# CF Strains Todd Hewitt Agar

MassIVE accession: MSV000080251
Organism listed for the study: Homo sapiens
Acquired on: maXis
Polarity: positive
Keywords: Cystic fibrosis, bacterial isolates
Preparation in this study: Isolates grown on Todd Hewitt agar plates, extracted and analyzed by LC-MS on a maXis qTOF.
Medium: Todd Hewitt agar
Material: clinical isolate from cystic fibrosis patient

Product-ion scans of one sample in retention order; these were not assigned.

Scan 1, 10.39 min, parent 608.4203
mass_to_charge: [221.043, 225.077, 282.283, 299.299, 309.319, 309.343, 327.342, 495.295, 496.282, 545.372, 548.391, 605.401, 606.408, 608.418]
rel_int: [25, 23, 29, 26, 28, 21, 48, 44, 23, 19, 24, 78, 78, 100]

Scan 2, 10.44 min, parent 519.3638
mass_to_charge: [86.095, 231.117, 244.118, 253.169, 295.115, 304.235, 307.108, 363.171, 407.239, 438.317, 459.404, 517.327, 517.353, 519.365]
rel_int: [13, 15, 13, 13, 17, 11, 14, 15, 25, 11, 13, 22, 15, 100]

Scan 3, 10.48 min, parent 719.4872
mass_to_charge: [87.046, 101.072, 177.120, 195.002, 227.064, 235.159, 411.274, 545.852, 575.505, 575.563, 576.506, 577.509, 578.517, 719.492]
rel_int: [29, 14, 14, 27, 14, 15, 18, 14, 100, 17, 23, 27, 17, 40]

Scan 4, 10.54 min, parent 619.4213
mass_to_charge: [164.913, 184.883, 197.144, 255.155, 281.150, 334.098, 423.274, 500.369, 507.288, 508.296, 539.458, 560.539, 617.427, 619.417]
rel_int: [17, 11, 11, 13, 10, 13, 13, 12, 15, 10, 11, 11, 12, 100]

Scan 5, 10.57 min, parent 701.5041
mass_to_charge: [190.896, 235.175, 247.092, 343.774, 372.165, 459.323, 563.509, 564.521, 589.375, 623.049, 659.344, 699.436, 699.477, 701.502]
rel_int: [5, 5, 5, 6, 5, 5, 12, 5, 10, 5, 6, 10, 8, 100]

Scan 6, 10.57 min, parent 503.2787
mass_to_charge: [123.113, 162.050, 245.109, 253.204, 255.252, 279.189, 302.140, 373.251, 390.267, 399.236, 457.280, 458.278, 460.259, 503.280]
rel_int: [12, 17, 21, 14, 15, 13, 13, 16, 23, 28, 19, 15, 13, 100]

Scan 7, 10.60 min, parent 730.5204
mass_to_charge: [120.969, 195.006, 199.085, 310.134, 496.392, 591.537, 592.537, 601.419, 687.416, 727.468, 727.600, 728.484, 728.499, 730.524]
rel_int: [17, 17, 14, 14, 15, 21, 21, 20, 15, 47, 16, 34, 17, 100]

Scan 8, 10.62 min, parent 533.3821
mass_to_charge: [133.084, 163.007, 231.172, 281.296, 281.988, 282.280, 316.790, 375.784, 378.297, 469.329, 531.317, 531.384, 531.424, 533.380]
rel_int: [18, 20, 20, 48, 20, 100, 17, 17, 33, 31, 27, 33, 23, 48]

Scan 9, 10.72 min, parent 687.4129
mass_to_charge: [87.042, 115.109, 120.966, 219.209, 237.081, 258.915, 297.189, 310.134, 312.037, 475.302, 549.480, 550.488, 685.431, 687.412]
rel_int: [8, 9, 8, 9, 9, 8, 8, 8, 8, 11, 20, 9, 31, 100]

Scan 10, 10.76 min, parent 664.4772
mass_to_charge: [279.875, 283.177, 334.206, 440.225, 523.467, 550.358, 551.373, 552.353, 553.346, 553.381, 607.399, 661.472, 662.493, 664.472]
rel_int: [9, 9, 10, 12, 10, 17, 11, 14, 11, 12, 12, 12, 100, 40]

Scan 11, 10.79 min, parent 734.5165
mass_to_charge: [175.135, 177.115, 194.997, 197.115, 206.134, 235.160, 239.239, 296.185, 330.012, 591.534, 592.539, 660.244, 731.582, 734.513]
rel_int: [19, 24, 12, 14, 24, 12, 12, 15, 12, 22, 15, 13, 30, 100]

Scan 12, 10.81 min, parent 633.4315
mass_to_charge: [117.088, 137.070, 143.051, 344.848, 359.218, 409.182, 410.178, 443.208, 449.242, 521.307, 522.312, 523.312, 631.402, 633.432]
rel_int: [5, 10, 5, 5, 6, 8, 7, 6, 5, 10, 7, 8, 17, 100]

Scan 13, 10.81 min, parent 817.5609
mass_to_charge: [179.104, 292.148, 293.169, 341.192, 357.217, 441.398, 624.107, 644.405, 741.603, 814.534, 815.030, 815.539, 816.029, 817.560]
rel_int: [13, 16, 33, 12, 12, 12, 12, 17, 13, 100, 65, 57, 30, 83]

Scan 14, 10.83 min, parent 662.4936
mass_to_charge: [87.046, 111.113, 153.091, 158.960, 219.066, 364.035, 418.267, 438.252, 458.301, 523.474, 551.371, 552.355, 660.473, 662.496]
rel_int: [9, 9, 11, 9, 9, 9, 9, 15, 10, 10, 12, 20, 19, 100]

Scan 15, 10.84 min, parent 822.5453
mass_to_charge: [203.126, 226.953, 277.260, 281.101, 283.115, 294.215, 370.997, 701.529, 761.487, 818.554, 819.527, 819.675, 820.539, 822.538]
rel_int: [17, 16, 16, 22, 21, 17, 16, 19, 22, 25, 32, 19, 36, 100]

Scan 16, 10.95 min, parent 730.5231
mass_to_charge: [127.971, 164.008, 175.130, 176.037, 257.100, 429.299, 591.532, 615.019, 618.397, 685.439, 686.457, 727.660, 728.508, 730.520]
rel_int: [6, 6, 6, 5, 6, 5, 11, 5, 12, 7, 6, 6, 11, 100]

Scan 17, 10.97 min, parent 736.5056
mass_to_charge: [120.967, 164.011, 239.091, 257.101, 279.085, 293.170, 369.228, 563.368, 624.380, 695.471, 732.544, 733.484, 734.515, 736.504]
rel_int: [19, 17, 18, 29, 15, 20, 14, 14, 16, 17, 17, 88, 72, 100]

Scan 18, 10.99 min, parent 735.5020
mass_to_charge: [193.086, 195.101, 221.082, 237.077, 239.090, 257.102, 279.090, 293.172, 575.498, 673.464, 731.527, 732.526, 733.484, 735.503]
rel_int: [11, 9, 12, 16, 22, 8, 10, 10, 9, 14, 19, 11, 50, 100]

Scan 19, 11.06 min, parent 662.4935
mass_to_charge: [108.056, 135.000, 158.983, 176.041, 176.064, 308.179, 326.288, 337.157, 420.313, 501.195, 550.368, 551.131, 551.371, 662.493]
rel_int: [10, 9, 10, 12, 11, 11, 10, 10, 22, 10, 35, 9, 11, 100]

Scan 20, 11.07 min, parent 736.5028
mass_to_charge: [164.007, 193.089, 237.079, 239.089, 240.091, 257.107, 575.506, 597.479, 598.488, 669.513, 732.521, 733.480, 734.478, 736.498]
rel_int: [78, 32, 56, 98, 41, 30, 31, 31, 35, 36, 35, 56, 89, 100]

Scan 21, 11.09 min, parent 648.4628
mass_to_charge: [137.067, 190.124, 211.060, 229.067, 286.140, 350.160, 378.225, 416.289, 423.196, 425.218, 475.297, 490.350, 535.320, 588.431]
rel_int: [35, 49, 70, 80, 64, 48, 34, 44, 45, 35, 43, 39, 100, 59]

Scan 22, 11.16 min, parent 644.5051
mass_to_charge: [137.068, 167.068, 193.051, 195.066, 211.059, 213.076, 229.072, 279.171, 455.327, 535.321, 537.345, 587.425, 642.455, 642.750]
rel_int: [14, 13, 15, 13, 60, 100, 11, 10, 15, 38, 11, 12, 13, 11]

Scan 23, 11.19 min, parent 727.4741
mass_to_charge: [179.115, 203.134, 293.163, 294.134, 295.141, 424.267, 512.366, 554.406, 666.527, 667.531, 683.459, 685.436, 686.439, 727.475]
rel_int: [33, 56, 37, 100, 45, 37, 39, 46, 41, 62, 40, 66, 53, 79]

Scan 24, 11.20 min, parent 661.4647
mass_to_charge: [90.974, 162.158, 203.126, 225.036, 281.201, 322.974, 386.258, 448.980, 477.321, 549.349, 551.372, 658.502, 659.517, 661.466]
rel_int: [8, 8, 8, 8, 9, 9, 8, 10, 15, 9, 11, 9, 12, 100]

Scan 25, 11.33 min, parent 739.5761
mass_to_charge: [120.964, 164.010, 165.014, 251.089, 306.138, 308.149, 309.153, 438.280, 575.433, 576.432, 630.404, 684.514, 736.465, 737.487]
rel_int: [21, 18, 16, 38, 20, 100, 46, 16, 34, 16, 28, 16, 38, 19]

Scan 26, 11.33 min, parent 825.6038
mass_to_charge: [194.059, 200.956, 218.920, 277.103, 315.215, 352.180, 375.169, 398.910, 477.321, 486.361, 661.494, 663.440, 823.538, 825.597]
rel_int: [14, 14, 16, 12, 14, 12, 13, 12, 17, 14, 14, 13, 14, 100]

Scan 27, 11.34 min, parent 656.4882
mass_to_charge: [133.088, 135.013, 192.111, 225.077, 226.949, 232.056, 264.125, 267.128, 322.135, 416.263, 432.227, 477.318, 544.365, 656.486]
rel_int: [13, 12, 13, 15, 16, 14, 17, 14, 13, 16, 20, 22, 32, 100]

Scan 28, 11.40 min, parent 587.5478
mass_to_charge: [64.081, 82.943, 118.084, 135.003, 176.134, 197.127, 216.982, 323.949, 352.897, 408.767, 427.428, 519.256, 584.463, 587.549]
rel_int: [8, 7, 6, 7, 7, 8, 6, 9, 7, 8, 7, 8, 8, 100]

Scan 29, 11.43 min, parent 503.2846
mass_to_charge: [95.084, 128.954, 161.021, 233.989, 256.274, 296.998, 368.064, 398.976, 411.332, 449.965, 457.277, 501.327, 501.369, 503.285]
rel_int: [14, 14, 16, 15, 14, 14, 15, 14, 15, 14, 49, 23, 14, 100]

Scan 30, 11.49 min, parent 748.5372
mass_to_charge: [251.093, 554.407, 576.390, 666.542, 688.518, 689.525, 702.400, 703.406, 709.388, 710.379, 744.540, 745.544, 746.554, 748.536]
rel_int: [29, 18, 18, 16, 73, 21, 34, 23, 50, 16, 30, 51, 16, 100]

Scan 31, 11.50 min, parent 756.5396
mass_to_charge: [118.087, 154.969, 181.069, 248.168, 264.132, 265.105, 292.161, 320.149, 343.210, 365.222, 389.329, 753.571, 754.593, 756.543]
rel_int: [15, 16, 15, 15, 18, 15, 20, 18, 15, 16, 15, 36, 17, 100]

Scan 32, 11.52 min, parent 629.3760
mass_to_charge: [115.086, 116.090, 158.965, 175.034, 176.068, 223.880, 331.153, 351.300, 355.069, 360.035, 370.319, 372.337, 627.554, 629.375]
rel_int: [16, 20, 13, 11, 18, 10, 11, 14, 9, 10, 13, 14, 12, 100]

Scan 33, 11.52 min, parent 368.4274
mass_to_charge: [118.082, 162.055, 183.191, 223.036, 249.023, 259.877, 263.292, 268.934, 324.327, 325.325, 326.330, 362.919, 368.429]
rel_int: [12, 10, 13, 11, 7, 7, 8, 5, 11, 9, 9, 5, 100]

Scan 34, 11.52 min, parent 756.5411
mass_to_charge: [87.046, 102.066, 117.093, 255.188, 320.179, 341.187, 356.220, 644.425, 645.422, 669.520, 696.513, 711.393, 754.563, 756.540]
rel_int: [18, 16, 15, 15, 27, 17, 17, 26, 16, 18, 25, 16, 14, 100]

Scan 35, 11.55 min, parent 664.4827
mass_to_charge: [87.042, 140.066, 176.070, 226.952, 316.209, 324.885, 342.993, 362.929, 383.269, 523.467, 648.451, 661.465, 662.469, 664.480]
rel_int: [14, 13, 15, 30, 14, 13, 13, 15, 13, 17, 14, 80, 58, 100]

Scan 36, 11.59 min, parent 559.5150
mass_to_charge: [90.975, 162.049, 176.066, 188.903, 226.954, 285.927, 394.734, 451.301, 514.844, 515.324, 536.373, 557.065, 557.426, 559.515]
rel_int: [13, 9, 9, 8, 13, 9, 10, 16, 10, 23, 9, 10, 14, 100]

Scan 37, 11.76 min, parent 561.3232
mass_to_charge: [271.900, 281.290, 299.310, 310.307, 457.272, 469.332, 514.378, 515.328, 515.398, 516.319, 559.378, 559.439, 559.517, 561.323]
rel_int: [9, 11, 9, 21, 10, 9, 10, 14, 9, 12, 42, 10, 15, 100]

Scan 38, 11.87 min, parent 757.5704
mass_to_charge: [87.046, 157.104, 164.008, 172.105, 202.124, 296.080, 299.056, 316.200, 355.066, 362.947, 411.711, 519.399, 591.539, 757.567]
rel_int: [24, 10, 15, 13, 10, 11, 11, 11, 19, 10, 11, 11, 11, 100]

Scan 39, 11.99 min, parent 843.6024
mass_to_charge: [64.060, 87.042, 213.151, 266.032, 344.870, 346.996, 591.030, 642.643, 669.383, 706.890, 761.611, 775.547, 841.193, 843.602]
rel_int: [13, 14, 10, 12, 11, 10, 10, 10, 10, 9, 10, 9, 10, 100]

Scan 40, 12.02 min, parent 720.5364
mass_to_charge: [87.048, 117.094, 157.079, 279.020, 312.033, 337.810, 385.244, 423.281, 450.852, 497.270, 548.405, 577.498, 609.407, 720.540]
rel_int: [15, 18, 16, 15, 15, 15, 16, 15, 16, 18, 16, 23, 15, 100]

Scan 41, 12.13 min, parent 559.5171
mass_to_charge: [73.029, 147.057, 162.047, 165.110, 216.944, 227.961, 300.286, 325.324, 415.832, 457.280, 515.313, 516.319, 557.081, 559.518]
rel_int: [14, 14, 15, 13, 13, 15, 14, 14, 15, 19, 33, 16, 16, 100]

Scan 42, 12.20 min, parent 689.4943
mass_to_charge: [106.965, 135.002, 175.035, 226.950, 285.006, 318.883, 465.239, 549.480, 551.503, 577.372, 578.370, 581.332, 686.438, 689.492]
rel_int: [5, 5, 5, 8, 5, 6, 10, 6, 8, 12, 8, 6, 10, 100]

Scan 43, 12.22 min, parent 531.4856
mass_to_charge: [132.985, 133.993, 135.004, 144.981, 148.040, 158.965, 176.063, 181.121, 200.952, 226.952, 308.899, 383.363, 403.265, 531.485]
rel_int: [12, 11, 13, 11, 13, 34, 14, 15, 13, 47, 11, 11, 12, 100]

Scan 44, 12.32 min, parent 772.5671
mass_to_charge: [117.090, 175.030, 211.089, 216.925, 226.951, 229.132, 322.132, 335.226, 378.280, 391.285, 520.451, 530.307, 731.432, 772.566]
rel_int: [15, 17, 15, 15, 23, 14, 15, 15, 14, 40, 15, 14, 14, 100]

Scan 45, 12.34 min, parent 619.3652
mass_to_charge: [176.066, 179.975, 220.032, 269.099, 279.961, 286.990, 348.887, 369.051, 380.786, 560.373, 586.338, 616.592, 617.415, 619.363]
rel_int: [31, 17, 16, 17, 16, 16, 17, 16, 17, 16, 19, 46, 24, 100]

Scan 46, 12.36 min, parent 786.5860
mass_to_charge: [189.111, 242.931, 277.861, 279.082, 311.018, 353.153, 360.260, 518.375, 662.578, 674.479, 779.342, 783.654, 784.576, 786.586]
rel_int: [7, 8, 8, 8, 9, 8, 7, 8, 8, 12, 8, 7, 15, 100]

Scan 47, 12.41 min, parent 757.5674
mass_to_charge: [118.084, 164.926, 167.056, 218.919, 355.074, 362.930, 371.245, 393.188, 415.037, 490.863, 517.387, 645.483, 691.504, 757.568]
rel_int: [12, 12, 12, 13, 13, 12, 12, 14, 25, 11, 12, 12, 20, 100]

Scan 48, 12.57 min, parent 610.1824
mass_to_charge: [149.046, 221.085, 222.120, 239.096, 240.094, 267.000, 268.983, 285.009, 299.058, 326.964, 355.068, 356.067, 357.065, 415.040]
rel_int: [24, 34, 20, 44, 19, 20, 27, 45, 30, 21, 100, 23, 31, 23]

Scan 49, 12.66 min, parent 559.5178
mass_to_charge: [90.977, 134.999, 216.927, 226.116, 286.984, 320.947, 357.154, 444.869, 503.337, 515.329, 516.344, 523.275, 554.457, 559.516]
rel_int: [19, 12, 18, 9, 13, 10, 11, 9, 9, 16, 13, 10, 12, 100]

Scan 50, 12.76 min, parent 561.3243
mass_to_charge: [124.053, 162.051, 176.073, 194.027, 219.175, 226.949, 469.299, 470.325, 515.315, 537.349, 559.379, 559.445, 559.518, 561.325]
rel_int: [14, 12, 10, 10, 10, 10, 9, 9, 12, 9, 100, 10, 18, 63]

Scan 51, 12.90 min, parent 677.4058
mass_to_charge: [115.087, 218.924, 277.816, 495.270, 537.393, 538.393, 540.392, 551.335, 552.336, 557.388, 607.390, 608.380, 663.458, 677.406]
rel_int: [16, 16, 14, 35, 15, 27, 24, 30, 17, 15, 43, 15, 29, 100]

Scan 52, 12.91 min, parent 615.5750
mass_to_charge: [115.085, 175.025, 177.074, 301.222, 323.275, 371.088, 399.268, 403.138, 409.140, 414.105, 439.199, 611.889, 613.568, 615.578]
rel_int: [20, 11, 14, 14, 11, 12, 12, 11, 12, 12, 12, 13, 12, 100]

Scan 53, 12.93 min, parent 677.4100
mass_to_charge: [200.956, 251.062, 314.029, 336.921, 495.268, 496.267, 537.387, 551.328, 552.322, 607.392, 662.106, 663.453, 675.451, 677.407]
rel_int: [15, 18, 14, 14, 59, 31, 25, 90, 21, 100, 15, 37, 28, 89]

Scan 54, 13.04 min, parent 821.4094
mass_to_charge: [87.044, 127.142, 158.161, 185.115, 203.128, 229.138, 423.281, 537.395, 684.765, 685.435, 686.438, 686.592, 687.436, 818.667]
rel_int: [10, 7, 11, 7, 14, 7, 9, 9, 8, 100, 53, 7, 14, 7]

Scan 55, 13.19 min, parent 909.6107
mass_to_charge: [90.975, 124.087, 207.146, 226.951, 242.286, 247.165, 247.199, 259.069, 362.927, 404.906, 430.912, 498.906, 566.890, 776.517]
rel_int: [23, 28, 10, 33, 11, 100, 16, 10, 21, 11, 44, 12, 19, 14]

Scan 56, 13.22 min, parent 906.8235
mass_to_charge: [124.086, 135.004, 189.119, 210.060, 216.923, 226.951, 242.284, 247.166, 325.271, 362.926, 404.921, 427.148, 430.911, 498.907]
rel_int: [25, 15, 16, 17, 13, 100, 34, 55, 23, 22, 18, 14, 54, 32]

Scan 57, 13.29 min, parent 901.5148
mass_to_charge: [80.883, 92.055, 158.962, 176.063, 184.997, 226.944, 233.180, 233.240, 281.104, 325.272, 326.277, 575.500, 634.291, 763.488]
rel_int: [14, 12, 14, 15, 12, 20, 16, 14, 14, 100, 22, 15, 13, 13]
